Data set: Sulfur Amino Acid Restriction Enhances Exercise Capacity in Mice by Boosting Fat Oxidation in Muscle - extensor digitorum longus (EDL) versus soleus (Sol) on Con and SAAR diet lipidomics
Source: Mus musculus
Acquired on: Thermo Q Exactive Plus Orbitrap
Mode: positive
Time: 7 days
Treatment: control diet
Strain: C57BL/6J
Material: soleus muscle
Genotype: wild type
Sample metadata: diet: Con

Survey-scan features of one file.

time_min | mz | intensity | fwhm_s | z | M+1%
8.42 | 449.362 | 2.6e5 | 20 | - | -
8.42 | 445.119 | 2.6e5 | 7 | - | -
8.42 | 452.408 | 2.4e5 | 35 | - | -
8.45 | 369.383 | 2.0e6 | 11 | 1 | 23
8.45 | 622.370 | 8.0e5 | 13 | 1 | 36
8.45 | 606.376 | 6.6e5 | 15 | 1 | 40
8.45 | 430.388 | 6.5e5 | 10 | - | -
8.45 | 400.378 | 5.4e5 | 8 | - | -
8.45 | 490.316 | 5.4e5 | 10 | - | -
8.45 | 386.304 | 3.3e5 | 10 | - | -
8.45 | 251.236 | 3.2e5 | 27 | - | -
8.45 | 788.608 | 3.1e5 | 10 | - | -
8.45 | 800.058 | 2.9e5 | 8 | - | -
8.45 | 270.315 | 2.8e5 | 7 | - | -
8.45 | 335.197 | 2.5e5 | 17 | - | -
8.45 | 777.543 | 2.5e5 | 11 | 2 | 127
8.47 | 291.195 | 4.6e5 | 13 | - | -
8.47 | 632.391 | 4.5e5 | 8 | - | -
8.49 | 370.294 | 4.8e5 | 13 | - | -
8.49 | 755.530 | 3.5e5 | 10 | 2 | 78
8.49 | 622.407 | 3.0e5 | 13 | 1 | 51
8.49 | 336.253 | 2.5e5 | 16 | - | -
8.52 | 454.292 | 2.1e6 | 10 | 1 | 20
8.52 | 570.457 | 1.4e6 | 13 | 1 | 32
8.52 | 407.336 | 6.2e5 | 10 | - | -
8.52 | 429.318 | 5.5e5 | 11 | - | -
8.52 | 646.407 | 5.1e5 | 13 | 1 | 37
8.52 | 624.386 | 3.2e5 | 17 | - | -
8.54 | 363.286 | 1.7e6 | 10 | 1 | 20
8.54 | 426.393 | 9.0e5 | 15 | 1 | 24
8.54 | 480.441 | 8.7e5 | 13 | 1 | 27
8.54 | 313.273 | 6.8e5 | 32 | 1 | 19
8.54 | 383.351 | 4.7e5 | 8 | - | -
8.54 | 733.517 | 3.8e5 | 10 | 2 | 83
8.54 | 341.247 | 3.4e5 | 52 | - | -
8.54 | 336.325 | 2.7e5 | 11 | - | -
8.56 | 313.215 | 1.8e6 | 18 | 1 | 21
8.56 | 468.441 | 1.7e6 | 11 | 1 | 28
8.56 | 363.325 | 1.1e6 | 11 | 1 | 25
8.56 | 454.425 | 1.1e6 | 13 | 1 | 29
8.56 | 544.337 | 8.6e5 | 11 | 1 | 29
8.56 | 398.362 | 7.3e5 | 13 | 1 | 29
8.56 | 403.317 | 6.9e5 | 11 | 1 | 24
8.56 | 706.452 | 6.8e5 | 10 | 1 | 41
8.56 | 482.456 | 6.0e5 | 14 | 1 | 38
8.56 | 305.282 | 5.2e5 | 11 | 1 | 28
8.56 | 330.242 | 3.7e5 | 7 | - | -
8.56 | 884.527 | 3.2e5 | 49 | 1 | 47
8.56 | 776.108 | 2.5e5 | 23 | - | -
8.56 | 386.362 | 2.5e5 | 7 | - | -
8.59 | 269.190 | 1.7e6 | 11 | 1 | 18
8.59 | 440.373 | 1.2e6 | 11 | 1 | 32
8.59 | 711.504 | 4.0e5 | 8 | 2 | 76
8.61 | 271.241 | 2.0e6 | 17 | 1 | 20
8.61 | 526.431 | 1.7e6 | 13 | 1 | 30
8.61 | 372.229 | 1.7e6 | 10 | 1 | 22
8.61 | 406.367 | 1.4e6 | 23 | 1 | 28
8.61 | 400.320 | 7.7e5 | 23 | 1 | 29
8.61 | 346.273 | 5.6e5 | 13 | 1 | 24
8.61 | 564.329 | 3.7e5 | 13 | - | -
8.61 | 345.239 | 2.9e5 | 13 | - | -
8.63 | 283.205 | 2.4e6 | 14 | 1 | 21
8.63 | 363.310 | 1.8e6 | 10 | 1 | 20
8.63 | 380.336 | 1.6e6 | 10 | - | -
8.63 | 385.292 | 6.3e5 | 10 | - | -
8.63 | 265.195 | 6.3e5 | 11 | 1 | 19
8.63 | 482.419 | 5.2e5 | 58 | 1 | 32
8.63 | 310.237 | 4.4e5 | 7 | - | -
8.63 | 689.491 | 4.3e5 | 7 | 2 | 63
8.63 | 760.577 | 3.4e5 | 16 | 1 | 49
8.63 | 465.393 | 3.3e5 | 16 | - | -
8.63 | 552.498 | 3.0e5 | 14 | - | -
8.63 | 490.248 | 2.8e5 | 9 | - | -
8.63 | 433.328 | 2.8e5 | 18 | - | -
8.63 | 500.430 | 2.7e5 | 55 | - | -
8.66 | 329.244 | 2.2e6 | 20 | 1 | 19
8.66 | 325.310 | 7.0e5 | 11 | 1 | 21
8.66 | 300.204 | 4.9e5 | 16 | - | -
8.66 | 510.451 | 4.0e5 | 20 | 1 | 34
8.66 | 453.393 | 3.2e5 | 13 | - | -
8.66 | 411.346 | 3.0e5 | 16 | - | -
8.68 | 538.483 | 5.8e5 | 16 | 1 | 34
8.68 | 502.389 | 5.6e5 | 11 | 1 | 36
8.68 | 451.378 | 5.2e5 | 16 | - | -
8.68 | 480.308 | 5.0e5 | 18 | - | -
8.68 | 667.478 | 3.7e5 | 8 | 2 | 68
8.68 | 372.347 | 3.4e5 | 10 | - | -
8.70 | 293.247 | 2.1e6 | 24 | 1 | 22
8.70 | 352.320 | 1.0e6 | 27 | 1 | 24
8.70 | 394.367 | 7.6e5 | 16 | 1 | 24
8.70 | 344.315 | 7.2e5 | 11 | 1 | 19
8.70 | 380.351 | 5.9e5 | 17 | 1 | 24
8.70 | 690.457 | 4.1e5 | 10 | 1 | 54
8.70 | 437.362 | 3.2e5 | 75 | - | -
8.70 | 428.279 | 2.6e5 | 7 | - | -
8.73 | 482.405 | 2.1e6 | 14 | 1 | 28
8.73 | 416.336 | 1.2e6 | 18 | 1 | 24
8.73 | 253.252 | 1.1e6 | 32 | 1 | 19
8.73 | 480.344 | 7.1e5 | 10 | 1 | 29
8.73 | 482.360 | 6.0e5 | 8 | 1 | 24
8.73 | 484.435 | 5.3e5 | 17 | 1 | 31
8.73 | 716.551 | 4.7e5 | 13 | 1 | 49
8.73 | 645.465 | 3.5e5 | 11 | 2 | 77
8.73 | 327.289 | 2.9e5 | 11 | - | -
8.73 | 273.257 | 2.5e5 | 10 | - | -
8.75 | 456.404 | 9.3e5 | 17 | 1 | 32
8.75 | 267.268 | 7.6e5 | 62 | 1 | 22
8.75 | 650.438 | 4.2e5 | 14 | 1 | 39
8.75 | 570.472 | 2.5e5 | 87 | - | -
8.77 | 319.284 | 1.7e6 | 10 | 1 | 20
8.77 | 439.377 | 1.4e6 | 11 | 1 | 29
8.77 | 510.355 | 1.1e6 | 11 | 1 | 25
8.77 | 341.266 | 9.4e5 | 10 | - | -
8.77 | 902.538 | 6.6e5 | 45 | 1 | 54
8.77 | 461.360 | 4.8e5 | 14 | 1 | 27
8.77 | 336.310 | 3.2e5 | 10 | - | -
8.77 | 886.543 | 2.9e5 | 71 | - | -
8.80 | 299.258 | 1.7e6 | 30 | 1 | 18
8.80 | 672.525 | 7.8e5 | 13 | 1 | 39
8.80 | 450.355 | 6.1e5 | 10 | 1 | 27
8.80 | 623.452 | 3.8e5 | 8 | 2 | 69
8.80 | 556.456 | 3.1e5 | 54 | - | -
8.80 | 285.161 | 2.9e5 | 7 | - | -
8.80 | 726.418 | 2.4e5 | 8 | - | -
8.82 | 334.237 | 1.2e6 | 10 | 1 | 20
8.82 | 393.372 | 6.9e5 | 10 | - | -
8.82 | 333.299 | 5.8e5 | 24 | 1 | 17
8.82 | 293.208 | 4.9e5 | 10 | - | -
8.82 | 395.351 | 4.4e5 | 24 | 1 | 29
8.82 | 375.361 | 3.6e5 | 10 | - | -
8.82 | 433.365 | 2.9e5 | 10 | - | -
8.85 | 293.174 | 5.1e5 | 13 | - | -
8.85 | 478.389 | 4.7e5 | 16 | 1 | 33
8.85 | 601.439 | 3.9e5 | 8 | 2 | 47
8.85 | 526.446 | 3.3e5 | 55 | 1 | 36
8.85 | 672.422 | 3.1e5 | 13 | - | -
8.85 | 384.383 | 2.6e5 | 13 | - | -
8.87 | 438.378 | 2.0e6 | 13 | - | -
8.87 | 631.469 | 6.8e5 | 8 | 1 | 41
8.87 | 377.232 | 3.2e5 | 10 | - | -
8.87 | 920.513 | 3.1e5 | 50 | - | -
8.87 | 443.334 | 2.5e5 | 11 | - | -
8.87 | 276.172 | 2.5e5 | 10 | - | -
8.89 | 322.167 | 1.8e6 | 10 | 1 | 16
8.89 | 438.297 | 1.1e6 | 9 | 1 | 23
8.89 | 628.499 | 9.9e5 | 13 | 1 | 27
8.89 | 385.378 | 6.1e5 | 10 | - | -
8.89 | 664.418 | 5.6e5 | 10 | 1 | 42
8.89 | 952.502 | 3.7e5 | 26 | 1 | 55
8.89 | 962.560 | 3.5e5 | 34 | 1 | 58
8.89 | 388.105 | 3.5e5 | 11 | - | -
8.89 | 386.381 | 2.8e5 | 17 | - | -
8.92 | 506.280 | 2.4e6 | 10 | 1 | 33
8.92 | 281.247 | 2.3e6 | 27 | 1 | 18
8.92 | 409.367 | 9.1e5 | 26 | 1 | 25
8.92 | 337.252 | 6.5e5 | 11 | 1 | 26
8.92 | 333.278 | 4.9e5 | 17 | 1 | 23
8.92 | 391.356 | 3.8e5 | 19 | 1 | 32
8.92 | 680.413 | 3.0e5 | 11 | - | -
8.94 | 313.214 | 8.0e5 | 16 | - | -
8.94 | 297.239 | 6.5e5 | 9 | - | -
8.94 | 355.262 | 5.6e5 | 68 | 1 | 22
8.94 | 337.191 | 5.1e5 | 10 | - | -
8.96 | 407.351 | 4.1e5 | 54 | - | -
8.96 | 704.449 | 3.5e5 | 10 | 1 | 44
8.96 | 476.371 | 2.7e5 | 10 | - | -
8.99 | 339.325 | 2.2e6 | 13 | 1 | 24
8.99 | 323.294 | 1.9e6 | 11 | 1 | 22
8.99 | 584.473 | 1.2e6 | 14 | 1 | 36
8.99 | 311.200 | 3.2e5 | 11 | - | -
8.99 | 624.387 | 3.0e5 | 10 | - | -
8.99 | 251.179 | 2.7e5 | 16 | - | -
8.99 | 696.444 | 2.7e5 | 9 | 1 | 44
9.01 | 394.352 | 1.1e6 | 11 | 1 | 17
9.01 | 337.309 | 4.0e5 | 31 | - | -
9.04 | 554.176 | 1.4e6 | 9 | 1 | 41
9.04 | 371.101 | 8.3e5 | 9 | - | -
9.04 | 251.046 | 7.1e5 | 10 | - | -
9.04 | 259.169 | 5.6e5 | 13 | - | -
9.04 | 377.325 | 5.5e5 | 14 | 1 | 20
9.04 | 343.224 | 3.5e5 | 11 | 1 | 37
9.04 | 340.393 | 2.8e5 | 11 | - | -
9.04 | 399.307 | 2.7e5 | 11 | - | -
9.06 | 442.388 | 1.6e6 | 24 | 1 | 25
9.06 | 421.367 | 1.2e6 | 24 | 1 | 28
9.06 | 704.436 | 9.4e5 | 9 | 1 | 40
9.06 | 690.457 | 6.2e5 | 11 | 1 | 42
9.06 | 508.472 | 4.3e5 | 23 | 1 | 35
9.06 | 338.268 | 4.1e5 | 10 | - | -
9.06 | 315.232 | 4.0e5 | 24 | - | -
9.06 | 298.274 | 3.4e5 | 9 | - | -
9.06 | 774.593 | 3.0e5 | 10 | 1 | 42
9.06 | 512.467 | 2.9e5 | 37 | 1 | 34
9.06 | 472.399 | 2.9e5 | 20 | - | -
9.06 | 709.392 | 2.8e5 | 10 | 1 | 41
9.06 | 438.394 | 2.5e5 | 17 | - | -
9.08 | 608.392 | 2.0e6 | 14 | 1 | 34
9.08 | 357.278 | 7.9e5 | 17 | 1 | 25
9.08 | 464.313 | 7.4e5 | 10 | 1 | 27
9.11 | 540.447 | 1.6e6 | 13 | 1 | 29
9.11 | 277.213 | 1.1e6 | 9 | 1 | 18
9.11 | 426.393 | 6.0e5 | 24 | 1 | 25
9.11 | 255.231 | 3.6e5 | 17 | - | -
9.11 | 822.499 | 3.2e5 | 10 | 1 | 47
9.13 | 402.336 | 5.3e5 | 16 | 1 | 25
9.13 | 393.335 | 5.1e5 | 16 | 1 | 22
9.13 | 604.360 | 4.7e5 | 10 | 1 | 30
9.13 | 654.397 | 4.5e5 | 10 | 1 | 37
9.13 | 341.208 | 3.8e5 | 10 | - | -
9.13 | 622.407 | 3.3e5 | 13 | - | -
9.15 | 325.213 | 1.3e6 | 11 | 1 | 19
9.15 | 333.315 | 5.8e5 | 13 | 1 | 29
9.15 | 730.566 | 4.4e5 | 9 | 1 | 45
9.15 | 348.289 | 3.7e5 | 13 | - | -
9.15 | 324.232 | 3.2e5 | 8 | - | -
9.15 | 337.346 | 2.9e5 | 11 | - | -
9.15 | 418.331 | 2.6e5 | 10 | - | -
9.15 | 390.336 | 2.5e5 | 24 | - | -
9.15 | 813.572 | 2.4e5 | 11 | 2 | 94
9.18 | 362.185 | 1.9e6 | 8 | 1 | 21
9.20 | 263.236 | 1.8e6 | 28 | 1 | 22
9.20 | 420.331 | 1.4e6 | 10 | 1 | 21
9.20 | 355.281 | 4.8e5 | 11 | - | -
9.20 | 804.488 | 4.8e5 | 10 | 1 | 51
9.20 | 425.286 | 4.1e5 | 8 | - | -
9.20 | 791.559 | 4.0e5 | 11 | 2 | 73
9.20 | 427.389 | 3.6e5 | 8 | - | -
9.20 | 644.391 | 3.3e5 | 11 | - | -
9.20 | 694.428 | 3.1e5 | 11 | - | -
9.20 | 282.279 | 2.6e5 | 16 | - | -
9.20 | 379.237 | 2.5e5 | 10 | - | -
9.22 | 566.345 | 2.0e6 | 16 | 1 | 28
9.22 | 920.687 | 2.8e5 | 11 | 1 | 61
9.25 | 496.420 | 1.9e6 | 14 | 1 | 27
9.25 | 315.174 | 1.0e6 | 10 | 1 | 23
9.25 | 686.540 | 5.2e5 | 10 | 1 | 37
9.25 | 389.268 | 4.2e5 | 11 | - | -
9.25 | 769.546 | 4.1e5 | 10 | 2 | 72
9.25 | 413.208 | 2.7e5 | 8 | - | -
9.25 | 280.263 | 2.6e5 | 13 | - | -
9.27 | 259.241 | 1.2e6 | 14 | 1 | 22
9.27 | 269.247 | 1.0e6 | 10 | 1 | 20
9.27 | 363.206 | 4.9e5 | 11 | 1 | 28
9.27 | 480.404 | 3.8e5 | 11 | - | -
9.27 | 337.156 | 3.2e5 | 8 | - | -
9.27 | 253.158 | 2.6e5 | 8 | - | -
9.27 | 626.483 | 2.5e5 | 9 | - | -
9.30 | 375.322 | 2.3e6 | 10 | 1 | 23
9.30 | 452.445 | 9.8e5 | 10 | 1 | 31
9.30 | 398.398 | 9.7e5 | 10 | 1 | 24
9.30 | 697.644 | 9.4e5 | 11 | 1 | 40
9.30 | 370.367 | 9.3e5 | 10 | 1 | 22
9.30 | 650.402 | 5.1e5 | 14 | 1 | 37
9.30 | 634.407 | 3.8e5 | 17 | 1 | 34
9.30 | 660.422 | 3.5e5 | 8 | 1 | 43
9.30 | 740.551 | 3.3e5 | 21 | 1 | 43
9.30 | 403.283 | 3.1e5 | 13 | - | -
9.30 | 580.360 | 2.6e5 | 14 | - | -
9.32 | 299.200 | 2.2e6 | 10 | 1 | 22
9.32 | 295.263 | 7.0e5 | 40 | 1 | 21
9.32 | 300.289 | 6.2e5 | 10 | - | -
9.32 | 747.533 | 5.2e5 | 10 | 2 | 67
9.32 | 253.195 | 5.0e5 | 23 | - | -
9.32 | 674.438 | 4.0e5 | 14 | 1 | 37
9.32 | 876.660 | 3.4e5 | 11 | 1 | 45
9.32 | 379.283 | 3.3e5 | 10 | - | -
9.32 | 321.182 | 3.3e5 | 9 | - | -
9.32 | 304.263 | 2.8e5 | 9 | - | -
9.34 | 468.441 | 6.2e5 | 24 | 1 | 27
9.34 | 642.514 | 5.6e5 | 10 | 1 | 35
9.34 | 365.341 | 5.5e5 | 17 | - | -
9.34 | 816.718 | 4.2e5 | 11 | 1 | 52
9.34 | 712.454 | 3.2e5 | 10 | 1 | 44
9.34 | 652.418 | 2.4e5 | 11 | - | -
9.37 | 452.394 | 1.9e6 | 13 | 1 | 20
9.37 | 739.595 | 1.8e6 | 11 | 1 | 44
9.37 | 405.333 | 1.5e6 | 10 | 1 | 24
9.37 | 550.386 | 5.1e5 | 10 | 1 | 30
9.37 | 775.666 | 3.9e5 | 10 | 1 | 46
9.37 | 347.330 | 3.4e5 | 10 | - | -
9.37 | 425.398 | 3.3e5 | 11 | - | -
9.37 | 762.671 | 3.0e5 | 10 | 1 | 51
9.37 | 428.409 | 2.9e5 | 11 | - | -
9.37 | 504.306 | 2.4e5 | 10 | - | -
9.39 | 522.488 | 5.3e5 | 14 | 1 | 45
9.39 | 725.520 | 4.9e5 | 11 | 2 | 99
9.39 | 696.525 | 4.7e5 | 23 | 1 | 42
9.39 | 257.190 | 4.0e5 | 14 | - | -
9.39 | 582.457 | 3.4e5 | 10 | - | -
9.41 | 510.488 | 1.7e6 | 13 | 1 | 36
9.41 | 440.409 | 1.3e6 | 13 | 1 | 30
9.41 | 341.304 | 9.8e5 | 10 | 1 | 23
9.41 | 253.252 | 9.7e5 | 10 | - | -
9.41 | 277.213 | 8.0e5 | 7 | - | -
9.41 | 496.472 | 7.8e5 | 13 | 1 | 34
9.41 | 524.503 | 6.2e5 | 13 | 1 | 33
9.41 | 445.365 | 4.7e5 | 16 | 1 | 25
9.41 | 405.372 | 4.2e5 | 14 | - | -
9.41 | 832.635 | 3.6e5 | 10 | 1 | 54
9.44 | 720.467 | 1.1e6 | 10 | 1 | 44
9.44 | 465.274 | 1.0e6 | 10 | 1 | 29
9.44 | 703.507 | 6.4e5 | 8 | 2 | 63
9.44 | 608.355 | 6.2e5 | 13 | 1 | 35
9.44 | 524.467 | 4.4e5 | 17 | 1 | 37
9.44 | 277.252 | 4.1e5 | 63 | - | -
9.44 | 725.424 | 3.2e5 | 10 | - | -
9.44 | 435.383 | 3.1e5 | 18 | - | -
9.44 | 351.362 | 2.7e5 | 10 | - | -
9.44 | 552.379 | 2.7e5 | 10 | - | -
9.44 | 471.274 | 2.5e5 | 8 | - | -
9.44 | 618.376 | 2.5e5 | 8 | - | -
9.44 | 853.541 | 2.4e5 | 31 | - | -
9.46 | 598.489 | 7.1e5 | 8 | 1 | 28
9.46 | 347.294 | 4.5e5 | 104 | - | -
9.46 | 518.369 | 3.3e5 | 11 | - | -
9.46 | 931.573 | 3.1e5 | 47 | - | -
9.46 | 493.425 | 3.0e5 | 18 | - | -
9.46 | 888.523 | 3.0e5 | 70 | - | -
9.46 | 437.398 | 2.9e5 | 29 | - | -
9.46 | 592.361 | 2.6e5 | 10 | - | -
9.48 | 283.205 | 2.0e6 | 11 | 1 | 23
9.48 | 681.494 | 6.7e5 | 10 | 2 | 69
9.48 | 347.258 | 6.4e5 | 11 | 1 | 23
9.48 | 495.440 | 2.9e5 | 13 | - | -
9.48 | 310.281 | 2.7e5 | 30 | - | -
9.48 | 632.392 | 2.6e5 | 13 | - | -
9.48 | 610.371 | 2.5e5 | 7 | - | -
9.51 | 654.332 | 1.1e6 | 10 | 1 | 38
9.51 | 637.305 | 1.1e6 | 10 | 1 | 37
9.51 | 307.203 | 7.9e5 | 13 | 1 | 21
9.51 | 315.252 | 7.5e5 | 10 | 1 | 20
9.51 | 595.376 | 6.3e5 | 8 | 1 | 42
9.51 | 652.499 | 5.6e5 | 21 | 1 | 38
9.51 | 788.609 | 4.5e5 | 8 | 1 | 46
9.51 | 325.156 | 3.9e5 | 10 | - | -
9.51 | 580.530 | 3.5e5 | 24 | - | -
9.51 | 331.164 | 3.1e5 | 10 | - | -
9.51 | 345.278 | 2.8e5 | 131 | - | -
9.53 | 870.548 | 1.4e6 | 31 | 1 | 51
9.53 | 408.368 | 1.2e6 | 11 | - | -
9.53 | 679.417 | 7.7e5 | 10 | 1 | 40
9.53 | 659.481 | 6.4e5 | 10 | 2 | 65
9.53 | 413.323 | 5.5e5 | 10 | - | -
9.53 | 806.504 | 5.0e5 | 13 | 1 | 45
9.53 | 852.538 | 4.8e5 | 31 | - | -
9.53 | 345.180 | 4.6e5 | 11 | - | -
9.53 | 475.375 | 4.1e5 | 13 | - | -
9.53 | 269.190 | 3.8e5 | 20 | - | -
9.53 | 337.234 | 3.6e5 | 8 | - | -
9.53 | 659.287 | 2.7e5 | 7 | - | -
9.53 | 538.431 | 2.6e5 | 8 | - | -
9.55 | 267.210 | 1.8e6 | 13 | 1 | 22
9.55 | 391.341 | 7.2e5 | 10 | 1 | 19
9.55 | 930.570 | 4.5e5 | 47 | - | -
9.55 | 645.388 | 4.5e5 | 7 | 1 | 40
9.55 | 423.214 | 4.4e5 | 35 | 1 | 27
9.55 | 278.245 | 4.3e5 | 8 | - | -
9.55 | 892.530 | 4.3e5 | 8 | 1 | 52
9.55 | 483.271 | 4.2e5 | 32 | - | -
9.55 | 838.124 | 3.8e5 | 11 | 1 | 43
9.55 | 349.271 | 3.2e5 | 20 | - | -
9.55 | 267.151 | 3.0e5 | 11 | - | -
9.55 | 295.205 | 2.8e5 | 13 | - | -
9.55 | 376.318 | 2.7e5 | 7 | - | -
9.58 | 554.462 | 7.5e5 | 10 | 1 | 30
9.58 | 367.356 | 5.0e5 | 11 | 1 | 23
9.58 | 326.305 | 4.9e5 | 10 | - | -
9.58 | 678.469 | 2.5e5 | 13 | 1 | 46
9.60 | 317.247 | 1.3e6 | 13 | 1 | 23
9.60 | 637.468 | 6.8e5 | 8 | 2 | 69
9.60 | 419.349 | 6.3e5 | 8 | 1 | 26
9.60 | 744.583 | 4.7e5 | 10 | 1 | 41
9.60 | 446.347 | 4.5e5 | 17 | - | -
9.60 | 404.352 | 3.5e5 | 22 | - | -
9.60 | 700.441 | 3.2e5 | 8 | - | -
9.60 | 335.221 | 2.5e5 | 25 | - | -
9.60 | 355.320 | 2.5e5 | 13 | - | -
9.62 | 498.451 | 9.2e5 | 18 | 1 | 28
9.62 | 481.425 | 7.9e5 | 15 | 1 | 31
9.62 | 372.347 | 6.0e5 | 11 | - | -
9.62 | 451.303 | 6.0e5 | 17 | 1 | 27
9.62 | 608.473 | 5.2e5 | 20 | 1 | 33
9.62 | 335.294 | 4.2e5 | 41 | 1 | 24
9.65 | 429.321 | 7.4e5 | 15 | 1 | 26
9.67 | 291.268 | 1.4e6 | 27 | 1 | 24
9.67 | 538.387 | 9.1e5 | 10 | 1 | 28
9.67 | 503.407 | 6.0e5 | 18 | - | -
9.67 | 615.455 | 5.7e5 | 10 | 2 | 73
9.67 | 494.405 | 2.9e5 | 10 | - | -
9.69 | 337.213 | 1.8e6 | 11 | 1 | 22
9.69 | 458.384 | 1.1e6 | 22 | 1 | 24
9.69 | 435.419 | 7.9e5 | 10 | 1 | 28
9.69 | 281.190 | 6.6e5 | 10 | - | -
9.69 | 369.336 | 5.6e5 | 11 | 1 | 20
9.69 | 700.557 | 5.2e5 | 11 | 1 | 41
9.69 | 309.218 | 4.9e5 | 20 | - | -
9.69 | 297.221 | 4.7e5 | 10 | - | -
9.69 | 315.232 | 4.3e5 | 11 | - | -
9.69 | 475.412 | 4.3e5 | 10 | - | -
9.69 | 852.139 | 3.4e5 | 20 | 1 | 40
